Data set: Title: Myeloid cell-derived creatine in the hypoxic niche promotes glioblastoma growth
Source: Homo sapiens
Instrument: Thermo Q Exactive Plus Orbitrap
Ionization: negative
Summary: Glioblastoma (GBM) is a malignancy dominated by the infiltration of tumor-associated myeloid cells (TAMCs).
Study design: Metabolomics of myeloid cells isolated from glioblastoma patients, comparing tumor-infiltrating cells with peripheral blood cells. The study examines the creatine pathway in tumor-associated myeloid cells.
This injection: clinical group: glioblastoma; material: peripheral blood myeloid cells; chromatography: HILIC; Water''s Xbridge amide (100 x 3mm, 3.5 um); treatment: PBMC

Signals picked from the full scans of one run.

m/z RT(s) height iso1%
110.0360 1062 3.4e4 -
325.1848 1062 2.7e4 -
113.0357 1062 2.2e4 -
376.9073 1062 2.0e4 -
99.0084 1062 1.6e4 -
61.0308 1062 1.1e4 -
91.0313 1064 5.7e4 -
215.0149 1064 2.2e4 -
87.0203 1064 2.2e4 -
118.0412 1064 2.1e4 -
119.0449 1064 2.0e4 -
95.9803 1064 1.7e4 -
164.0354 1064 1.6e4 -
336.8879 1064 1.4e4 -
269.2488 1066 2.2e4 -
123.0565 1066 2.0e4 -
119.1722 1068 1.1e5 -
118.8993 1068 5.3e4 -
60.0661 1068 2.0e4 -
117.0388 1068 1.8e4 -
119.0309 1070 1.8e5 -
145.0700 1070 2.3e4 -
121.0140 1070 2.2e4 -
227.2017 1070 2.0e4 -
267.0907 1070 1.9e4 -
60.0298 1072 1.6e4 -
159.0300 1072 1.6e4 -
268.9016 1074 2.2e4 -
76.9700 1074 1.2e4 -
119.0202 1078 4.3e4 -
179.0342 1080 2.4e4 -
125.0245 1080 2.2e4 -
155.0539 1080 1.6e4 -
138.0563 1082 2.3e4 -
99.0085 1082 2.2e4 -
119.0305 1084 1.9e5 -
60.0192 1084 9.6e4 -
143.0544 1086 2.4e4 -
140.0355 1086 2.3e4 -
120.0418 1086 2.2e4 -
220.9960 1086 2.1e4 -
242.1763 1086 2.0e4 -
140.9719 1086 1.3e4 -
119.0003 1088 9.3e4 -
91.0313 1088 6.3e4 -
167.0241 1090 1.9e4 -
176.9494 1090 1.7e4 -
236.9531 1092 2.3e4 -
117.0387 1094 1.5e4 -
155.0464 1096 2.4e4 -
179.0342 1096 2.4e4 -
125.0434 1096 2.3e4 -
144.0126 1096 2.3e4 -
127.0402 1096 1.9e4 -
325.1847 1098 3.1e4 -
202.0266 1098 2.8e4 -
99.0085 1098 2.4e4 -
119.0309 1102 2.1e5 -
60.0191 1102 9.5e4 -
136.0405 1107 3.3e4 -
212.9284 1107 2.1e4 -
434.2668 1107 1.8e4 -
116.0739 1109 2.5e4 -
215.0149 1109 2.1e4 -
241.0305 1109 2.0e4 -
121.0139 1109 1.7e4 -
196.9842 1111 2.2e4 -
254.9749 1112 2.0e4 -
117.0388 1112 2.0e4 -
103.0400 1114 7.9e4 -
144.0125 1118 2.4e4 -
138.0198 1120 3.1e4 -
310.9024 1120 2.4e4 -
99.0086 1120 2.1e4 -
232.9026 1120 1.9e4 -
96.9600 1120 1.8e4 -
89.0021 1120 1.8e4 -
119.0819 1122 3.6e4 -
88.0124 1122 1.4e4 -
96.9954 1124 1.7e4 -
61.0209 1129 3.1e4 -
